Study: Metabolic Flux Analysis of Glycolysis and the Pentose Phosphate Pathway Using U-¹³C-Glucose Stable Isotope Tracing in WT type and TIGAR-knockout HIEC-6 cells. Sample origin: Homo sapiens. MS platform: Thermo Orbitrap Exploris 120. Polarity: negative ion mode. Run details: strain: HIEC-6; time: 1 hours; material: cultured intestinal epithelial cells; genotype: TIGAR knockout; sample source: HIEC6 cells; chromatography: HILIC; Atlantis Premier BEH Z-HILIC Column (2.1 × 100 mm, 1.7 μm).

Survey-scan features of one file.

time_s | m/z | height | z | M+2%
212 | 232.9247 | 2.8e5 | - | -
212 | 320.0623 | 2.4e5 | - | -
212 | 197.9579 | 2.3e5 | - | -
212 | 178.8588 | 8.4e5 | - | -
212 | 114.9493 | 5.8e5 | - | -
212 | 146.8668 | 5.7e5 | - | -
212 | 238.9129 | 4.4e5 | - | -
212 | 321.0036 | 3.7e5 | - | -
212 | 129.8706 | 2.3e5 | - | -
213 | 170.8293 | 1.5e6 | - | -
213 | 177.8600 | 8.7e5 | - | -
213 | 174.8609 | 7.9e5 | - | -
213 | 182.8616 | 5.7e5 | - | -
213 | 96.9221 | 5.3e5 | - | -
213 | 174.8288 | 2.0e5 | - | -
213 | 181.8571 | 1.8e5 | - | -
213 | 231.8028 | 1.7e5 | - | -
213 | 203.0866 | 1.7e6 | - | -
213 | 201.0710 | 9.8e5 | - | -
213 | 179.8601 | 4.6e5 | - | -
213 | 117.9287 | 4.4e5 | - | -
213 | 98.9491 | 2.2e5 | - | -
213 | 172.8318 | 2.2e5 | - | -
213 | 361.0071 | 2.2e5 | - | -
213 | 232.8017 | 2.1e5 | - | -
213 | 230.8012 | 2.0e5 | - | -
213 | 170.8321 | 6.9e5 | - | -
213 | 138.8901 | 6.7e5 | - | -
213 | 159.9393 | 5.3e5 | - | -
213 | 165.8336 | 4.5e5 | - | -
213 | 132.8679 | 4.3e5 | - | -
213 | 318.7201 | 2.8e5 | - | -
213 | 242.7903 | 2.8e5 | - | -
213 | 179.8570 | 2.5e5 | - | -
213 | 114.9341 | 2.3e5 | - | -
213 | 314.7257 | 2.2e5 | - | -
213 | 233.7997 | 2.1e5 | - | -
213 | 165.8436 | 2.1e5 | - | -
213 | 128.8715 | 2.0e5 | - | -
213 | 200.8061 | 1.9e5 | - | -
213 | 195.9058 | 5.3e5 | - | -
213 | 170.8332 | 4.9e5 | - | -
213 | 278.9813 | 4.1e5 | - | -
213 | 632.4214 | 3.8e5 | - | -
213 | 172.8300 | 3.5e5 | - | -
213 | 316.7228 | 3.5e5 | - | -
213 | 202.0743 | 2.9e5 | - | -
213 | 176.8592 | 2.8e5 | - | -
213 | 201.8020 | 2.4e5 | - | -
213 | 114.9207 | 2.3e5 | - | -
213 | 690.3796 | 2.2e5 | - | -
213 | 540.5177 | 2.1e5 | - | -
213 | 174.8286 | 2.0e5 | - | -
213 | 464.5879 | 1.8e5 | - | -
213 | 542.5151 | 1.8e5 | - | -
213 | 114.0561 | 1.7e5 | - | -
214 | 153.8686 | 1.1e6 | - | -
214 | 258.7642 | 8.0e5 | - | -
214 | 260.7614 | 6.7e5 | - | -
214 | 112.8961 | 4.4e5 | - | -
214 | 556.4916 | 4.1e5 | - | -
214 | 1002.0835 | 3.6e5 | - | -
214 | 236.7994 | 3.2e5 | - | -
214 | 234.8024 | 2.8e5 | - | -
214 | 176.8952 | 2.4e5 | - | -
214 | 692.3772 | 2.4e5 | - | -
214 | 710.3485 | 2.2e5 | - | -
214 | 234.7987 | 2.1e5 | - | -
214 | 228.8037 | 2.1e5 | - | -
214 | 281.2486 | 1.9e5 | - | -
214 | 332.6968 | 7.5e5 | - | -
214 | 116.0717 | 6.5e5 | - | -
214 | 256.7671 | 6.0e5 | - | -
214 | 704.3569 | 5.1e5 | - | -
214 | 217.8539 | 5.0e5 | - | -
214 | 708.3512 | 4.5e5 | - | -
214 | 630.4241 | 3.5e5 | - | -
214 | 990.1045 | 3.4e5 | - | -
214 | 634.4183 | 3.3e5 | - | -
214 | 330.6996 | 3.1e5 | - | -
214 | 214.8594 | 3.0e5 | - | -
214 | 558.4890 | 3.0e5 | - | -
214 | 688.3827 | 2.7e5 | - | -
214 | 484.5563 | 2.7e5 | - | -
214 | 988.1066 | 2.7e5 | - | -
214 | 614.4500 | 2.6e5 | - | -
214 | 156.9123 | 2.4e5 | - | -
214 | 764.3125 | 2.3e5 | - | -
214 | 262.7587 | 1.9e5 | - | -
214 | 780.2866 | 1.8e5 | - | -
214 | 89.0244 | 1.2e6 | - | -
214 | 195.8108 | 9.0e5 | - | -
214 | 334.6941 | 6.5e5 | - | -
214 | 155.8656 | 6.0e5 | - | -
214 | 706.3539 | 5.1e5 | - | -
214 | 160.9356 | 5.1e5 | - | -
214 | 112.9225 | 5.0e5 | - | -
214 | 482.5592 | 4.1e5 | - | -
214 | 1006.0781 | 4.1e5 | - | -
214 | 1004.0803 | 3.5e5 | - | -
214 | 210.9313 | 3.2e5 | - | -
214 | 110.9001 | 3.0e5 | - | -
214 | 628.4269 | 3.0e5 | - | -
214 | 480.5619 | 2.9e5 | - | -
214 | 554.4944 | 2.8e5 | - | -
214 | 336.6914 | 2.6e5 | - | -
214 | 702.3596 | 2.5e5 | - | -
214 | 1000.0866 | 2.5e5 | - | -
214 | 1008.0749 | 2.4e5 | - | -
214 | 221.8425 | 2.4e5 | - | -
214 | 406.6293 | 1.9e5 | - | -
214 | 560.4862 | 1.8e5 | - | -
215 | 130.0874 | 9.9e5 | - | -
215 | 257.8191 | 3.5e5 | - | -
215 | 168.9893 | 3.4e5 | - | -
215 | 85.0043 | 3.3e5 | - | -
215 | 219.8454 | 3.2e5 | - | -
215 | 177.9032 | 2.5e5 | - | -
215 | 189.8614 | 1.8e5 | - | -
215 | 187.8847 | 2.4e5 | - | -
215 | 189.8818 | 2.1e5 | - | -
215 | 179.0561 | 1.0e6 | 1 | -
215 | 185.0762 | 3.2e5 | - | -
215 | 123.0484 | 2.3e5 | - | -
215 | 112.9856 | 2.2e5 | - | -
215 | 71.0138 | 1.5e6 | - | -
215 | 113.0244 | 1.2e6 | - | -
215 | 101.0244 | 7.8e5 | - | -
215 | 211.9292 | 6.2e5 | - | -
215 | 157.9941 | 3.9e5 | - | -
215 | 116.9725 | 3.6e5 | - | -
215 | 187.0919 | 2.2e5 | - | -
215 | 209.1547 | 2.2e5 | - | -
215 | 213.9263 | 1.9e5 | - | -
216 | 304.8560 | 3.0e5 | - | -
216 | 306.8532 | 2.7e5 | - | -
216 | 404.8303 | 2.1e5 | - | -
216 | 402.8329 | 2.5e5 | - | -
216 | 598.7870 | 1.8e5 | - | -
216 | 428.8749 | 5.6e5 | 1 | 22
216 | 201.0255 | 3.1e5 | 1 | -
217 | 134.9434 | 8.2e5 | - | -
217 | 330.8980 | 7.4e5 | - | -
217 | 332.9529 | 3.5e5 | - | -
217 | 430.9298 | 2.3e5 | - | -
217 | 662.7666 | 2.2e5 | 1 | 81
217 | 762.7414 | 2.1e5 | - | -
217 | 407.8832 | 1.8e5 | - | -
217 | 328.9005 | 1.5e6 | - | -
217 | 426.8774 | 9.7e5 | 1 | -
217 | 431.9275 | 8.3e5 | - | -
217 | 622.8314 | 6.1e5 | 1 | 69
217 | 524.8544 | 6.0e5 | 1 | 68
217 | 230.9234 | 4.6e5 | - | -
217 | 720.8084 | 4.3e5 | 1 | 80
217 | 820.7833 | 3.9e5 | 1 | 43
217 | 728.8788 | 3.0e5 | - | -
217 | 916.7623 | 2.5e5 | - | -
217 | 310.9344 | 2.2e5 | - | -
217 | 650.8715 | 2.1e5 | - | -
217 | 744.8529 | 1.2e6 | 1 | 49
217 | 918.7602 | 2.0e5 | 1 | 52
217 | 858.7204 | 2.0e5 | - | -
218 | 842.8298 | 6.0e5 | 1 | 68
218 | 818.7855 | 4.6e5 | - | -
218 | 630.9019 | 4.1e5 | 1 | 35
218 | 528.9068 | 3.0e5 | - | -
218 | 940.8066 | 2.4e5 | 1 | 94
218 | 860.7183 | 2.0e5 | 1 | -
218 | 760.7435 | 1.9e5 | - | -
218 | 529.9045 | 6.7e5 | - | -
218 | 408.9113 | 2.3e5 | - | -
219 | 130.0874 | 6.2e5 | - | -
219 | 74.0239 | 5.4e5 | - | -
219 | 201.0255 | 3.7e5 | - | -
219 | 73.0295 | 2.8e5 | - | -
219 | 85.0295 | 9.4e5 | - | -
219 | 185.0762 | 2.3e5 | - | -
220 | 179.0561 | 7.5e5 | - | -
220 | 143.0350 | 2.5e5 | - | -
220 | 113.0244 | 1.5e6 | 1 | -
220 | 71.0139 | 1.4e6 | 1 | -
220 | 92.0345 | 1.2e6 | - | -
220 | 101.0244 | 7.2e5 | - | -
220 | 119.0350 | 5.4e5 | - | -
220 | 118.0412 | 4.7e5 | - | -
220 | 161.0455 | 3.4e5 | 1 | -
220 | 217.0298 | 2.1e5 | - | -
220 | 123.0484 | 1.8e5 | - | -
220 | 95.0138 | 1.7e5 | - | -
220 | 244.0939 | 5.9e5 | 1 | -
220 | 87.0087 | 2.1e5 | - | -
221 | 191.9838 | 4.5e5 | - | -
221 | 161.0455 | 3.2e5 | - | -
222 | 179.0561 | 6.3e5 | - | -
222 | 73.0295 | 2.7e5 | - | -
222 | 105.0378 | 2.3e5 | - | -
222 | 132.9464 | 1.1e6 | - | -
222 | 686.8110 | 6.1e5 | - | -
222 | 882.7649 | 3.7e5 | 1 | -
222 | 548.8989 | 1.8e6 | - | -
222 | 744.8530 | 8.2e5 | 1 | 53
222 | 550.8967 | 5.5e5 | - | -
222 | 784.7881 | 5.2e5 | - | -
222 | 451.9253 | 4.3e5 | - | -
222 | 844.8278 | 2.4e5 | 1 | 29
222 | 980.7417 | 2.4e5 | 1 | 65
223 | 92.0345 | 9.2e5 | - | -
223 | 255.9712 | 2.4e5 | 1 | 16
223 | 646.8758 | 1.5e6 | 1 | 41
223 | 158.9890 | 1.5e6 | - | -
223 | 842.8297 | 4.0e5 | - | -
223 | 786.7862 | 3.7e5 | 1 | 25
223 | 688.8090 | 2.9e5 | 1 | -
223 | 590.8319 | 1.8e5 | - | -
223 | 588.8340 | 3.7e5 | - | -
223 | 884.7633 | 2.7e5 | 1 | 35
223 | 436.9458 | 2.0e5 | - | -
224 | 434.9479 | 8.6e5 | - | -
224 | 333.9507 | 6.0e5 | - | -
224 | 532.9249 | 4.6e5 | 1 | -
224 | 336.9710 | 1.2e6 | 1 | 17
224 | 158.9890 | 1.2e6 | - | -
224 | 238.9939 | 7.2e5 | 1 | -
224 | 191.9838 | 4.9e5 | - | -
224 | 92.0345 | 6.0e5 | - | -
224 | 195.0436 | 2.4e5 | - | -
225 | 670.8372 | 1.8e5 | 1 | 46
225 | 158.9391 | 5.1e5 | - | -
225 | 187.0919 | 1.9e5 | - | -
225 | 221.0307 | 8.2e5 | 1 | -
225 | 191.9838 | 5.7e5 | - | -
225 | 119.0170 | 4.9e5 | 1 | -
225 | 208.1190 | 4.5e5 | 1 | -
225 | 190.9860 | 2.2e5 | - | -
225 | 112.9856 | 1.8e5 | - | -
225 | 212.0234 | 1.1e6 | 1 | 3
225 | 85.0043 | 4.3e5 | - | -
225 | 209.1547 | 2.7e5 | - | -
225 | 83.0251 | 2.1e5 | - | -
225 | 298.1296 | 1.9e5 | - | -
226 | 215.0334 | 1.1e6 | 1 | -
226 | 98.9490 | 3.4e5 | - | -
226 | 158.9391 | 9.2e5 | - | -
226 | 92.0345 | 5.1e5 | - | -
227 | 98.9491 | 4.0e5 | - | -
228 | 154.9474 | 2.1e5 | - | -
228 | 211.0823 | 1.8e5 | - | -
228 | 158.9391 | 1.0e6 | - | -
228 | 134.8949 | 6.0e5 | - | -
228 | 236.9529 | 2.2e5 | - | -
228 | 160.9361 | 2.1e5 | - | -
229 | 194.9058 | 1.2e6 | - | -
229 | 132.9464 | 4.5e5 | - | -
230 | 116.9725 | 6.3e5 | - | -
230 | 118.9695 | 2.1e5 | - | -
230 | 217.0030 | 6.7e5 | - | -
230 | 136.8917 | 5.7e5 | - | -
230 | 190.9860 | 2.1e5 | - | -
231 | 218.9583 | 2.0e5 | - | -
231 | 135.8948 | 3.3e5 | - | -
231 | 92.9280 | 3.0e5 | - | -
231 | 162.8424 | 2.0e5 | - | -
232 | 195.9058 | 2.7e5 | 1 | -
232 | 160.9365 | 2.3e5 | - | -
232 | 164.8396 | 1.8e5 | - | -
232 | 136.8918 | 1.4e6 | - | -
232 | 163.8403 | 6.5e5 | - | -
232 | 117.9287 | 3.9e5 | 1 | -
232 | 160.9355 | 3.0e5 | - | -
232 | 275.0540 | 2.9e5 | - | -
233 | 295.0501 | 1.8e6 | 1 | 33
233 | 311.0240 | 9.0e5 | 1 | 37
233 | 338.0431 | 4.4e5 | - | -
233 | 239.0772 | 2.7e5 | - | -
233 | 141.0170 | 1.3e6 | - | -
233 | 327.1310 | 1.3e6 | - | -
233 | 322.0691 | 1.3e6 | - | -
233 | 167.8344 | 7.8e5 | - | -
233 | 170.8332 | 4.9e5 | - | -
233 | 172.8301 | 3.0e5 | - | -
233 | 283.2643 | 2.8e5 | - | -
233 | 595.1490 | 2.7e5 | - | -
233 | 190.8593 | 1.9e5 | - | -
233 | 335.0685 | 1.5e6 | 1 | -
233 | 477.1757 | 1.2e6 | - | -
233 | 132.0303 | 5.9e5 | - | -
233 | 392.9820 | 3.5e5 | - | -
233 | 102.0197 | 2.8e5 | - | -
233 | 567.0863 | 2.3e5 | - | -
234 | 773.2266 | 1.1e6 | 1 | 29
234 | 773.2027 | 9.5e5 | - | -
234 | 85.5790 | 4.6e5 | - | -
234 | 132.9002 | 4.1e5 | - | -
234 | 242.0435 | 3.9e5 | - | -
234 | 1011.3244 | 3.5e5 | - | -
234 | 531.1098 | 3.4e5 | - | -
234 | 789.2005 | 6.9e5 | 1 | -
234 | 500.1712 | 3.4e5 | - | -
234 | 1033.3065 | 2.9e5 | - | -
234 | 338.0164 | 8.9e5 | 1 | -
234 | 338.0202 | 5.5e5 | - | -
234 | 92.0345 | 4.6e5 | - | -
234 | 735.2716 | 2.9e5 | - | -
234 | 236.8459 | 2.9e5 | - | -
234 | 235.9790 | 2.4e5 | - | -
234 | 606.8010 | 2.3e5 | - | -
234 | 127.0513 | 1.8e5 | - | -
235 | 79.9573 | 1.3e6 | - | -
235 | 353.0322 | 8.1e5 | - | -
235 | 335.0223 | 5.5e5 | - | -
235 | 478.1892 | 4.8e5 | - | -
235 | 85.4682 | 3.4e5 | - | -
235 | 494.1923 | 3.3e5 | - | -
235 | 240.0844 | 3.0e5 | - | -
235 | 272.9821 | 3.0e5 | - | -
235 | 237.3065 | 1.7e5 | - | -
235 | 173.0568 | 1.4e6 | - | -
235 | 354.0299 | 7.8e5 | - | -
235 | 532.1074 | 6.7e5 | - | -
235 | 114.9493 | 6.2e5 | - | -
235 | 411.1554 | 5.6e5 | - | -
235 | 108.0294 | 5.3e5 | - | -
235 | 447.1757 | 3.3e5 | - | -
235 | 237.3377 | 2.6e5 | - | -
235 | 236.8765 | 2.2e5 | - | -
235 | 706.1721 | 1.9e5 | - | -
235 | 579.1751 | 1.7e5 | - | -
235 | 79.9565 | 1.5e6 | - | -
235 | 209.0771 | 3.9e5 | - | -
235 | 499.1778 | 3.8e5 | - | -
235 | 355.0276 | 3.6e5 | - | -
235 | 606.7914 | 2.7e5 | - | -
235 | 478.1793 | 2.3e5 | - | -
235 | 136.0072 | 1.8e5 | - | -
235 | 236.8440 | 3.4e5 | - | -
235 | 209.1547 | 3.4e5 | - | -
235 | 281.0983 | 3.3e5 | - | -
235 | 320.0979 | 3.2e5 | - | -
235 | 1027.2978 | 2.6e5 | - | -
236 | 444.1657 | 1.5e6 | - | -
236 | 206.0670 | 1.2e6 | - | -
236 | 162.0408 | 7.6e5 | - | -
236 | 339.0133 | 3.7e5 | - | -
236 | 85.0043 | 3.5e5 | - | -
236 | 774.2038 | 3.3e5 | 1 | -
236 | 533.1078 | 3.1e5 | - | -
236 | 567.0862 | 3.1e5 | - | -
236 | 791.1978 | 2.9e5 | - | -
236 | 758.2558 | 2.6e5 | - | -
236 | 168.9893 | 3.3e5 | - | -
236 | 165.0508 | 2.5e5 | - | -
236 | 283.2642 | 2.5e5 | - | -
236 | 572.0767 | 2.1e5 | - | -
236 | 499.1677 | 1.5e6 | - | -
236 | 569.0877 | 1.2e6 | - | -
236 | 216.8537 | 6.1e5 | - | -
236 | 516.1459 | 2.8e5 | - | -
236 | 105.0193 | 2.8e5 | - | -
236 | 1033.3062 | 2.7e5 | - | -
236 | 392.9820 | 2.7e5 | - | -
236 | 217.8538 | 2.4e5 | - | -
236 | 331.9827 | 9.9e5 | - | -
236 | 255.2330 | 6.9e5 | - | -
236 | 757.2523 | 4.8e5 | - | -
236 | 116.0717 | 2.9e5 | - | -
236 | 88.0404 | 1.9e5 | - | -
237 | 144.8664 | 3.1e5 | - | -
237 | 167.8344 | 1.2e6 | - | -
237 | 571.1044 | 2.7e5 | - | -
237 | 452.0070 | 2.2e5 | - | -
237 | 190.8593 | 1.9e5 | - | -
237 | 194.9058 | 8.0e5 | - | -
237 | 191.9838 | 6.5e5 | - | -
237 | 620.2339 | 5.2e5 | 1 | -
237 | 190.9859 | 2.5e5 | - | -
237 | 312.9802 | 2.1e5 | - | -
237 | 298.1296 | 1.9e5 | - | -
237 | 169.8315 | 1.8e5 | - | -
238 | 295.0501 | 1.7e6 | 1 | 38
238 | 322.0691 | 1.6e6 | 1 | 6
238 | 236.9713 | 1.4e6 | - | -
238 | 170.8332 | 6.1e5 | - | -
238 | 311.0241 | 5.7e5 | 1 | 34
238 | 132.9002 | 4.5e5 | - | -
238 | 172.8301 | 3.2e5 | - | -
238 | 99.9258 | 3.1e5 | - | -
238 | 167.8344 | 1.3e6 | - | -
238 | 128.0353 | 9.3e5 | 1 | -
238 | 338.0430 | 3.3e5 | - | -
238 | 135.8948 | 1.1e6 | 1 | 37
238 | 201.0255 | 5.2e5 | - | -
238 | 168.8362 | 3.8e5 | - | -
238 | 217.0030 | 6.4e5 | 1 | -
238 | 132.9002 | 4.9e5 | - | -
238 | 236.9529 | 2.6e5 | - | -
238 | 162.8425 | 2.4e5 | - | -
238 | 238.9688 | 2.3e5 | - | -
238 | 164.8396 | 1.9e5 | - | -
238 | 258.9218 | 1.7e5 | - | -
